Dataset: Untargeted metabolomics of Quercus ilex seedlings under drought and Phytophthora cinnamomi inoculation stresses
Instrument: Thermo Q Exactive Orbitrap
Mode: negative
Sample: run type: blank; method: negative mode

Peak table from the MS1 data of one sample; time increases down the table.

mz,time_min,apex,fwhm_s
101.9337,7.00,2.1e6,4
371.9006,7.02,6.2e5,253
248.9467,7.02,2.0e5,3
116.9329,7.02,2.0e5,7
112.9818,7.03,3.0e6,11
101.9337,7.03,2.0e6,3
99.9256,7.05,7.4e5,6
78.9590,7.06,2.6e6,3
112.9992,7.06,2.1e5,4
116.9241,7.06,1.7e5,27
101.9337,7.06,2.3e6,4
219.9514,7.06,4.0e5,217
593.1295,7.06,3.4e5,3
113.1531,7.06,2.1e5,3
112.9954,7.08,2.3e5,4
150.9828,7.08,2.0e5,108
112.4204,7.09,3.2e5,4
99.9256,7.10,6.7e5,2
248.9467,7.10,1.7e5,2
78.9590,7.11,2.6e6,4
365.8870,7.11,2.7e5,165
113.5569,7.12,4.1e5,4
116.9326,7.13,1.8e5,5
71.0138,7.14,3.0e5,47
377.1814,7.14,1.6e5,10
118.9266,7.16,7.4e5,5
113.5576,7.16,4.5e5,3
117.9286,7.17,2.8e6,2
112.4169,7.17,3.2e5,3
113.0252,7.18,3.9e5,4
99.9257,7.19,7.1e5,7
118.9266,7.19,7.4e5,12
78.9590,7.20,2.6e6,3
113.5581,7.20,3.4e5,2
117.9286,7.20,3.0e6,4
112.4044,7.20,1.9e5,34
113.5708,7.20,1.8e5,19
116.9241,7.20,1.7e5,57
96.9712,7.22,3.7e5,2
371.2548,7.22,1.6e5,2
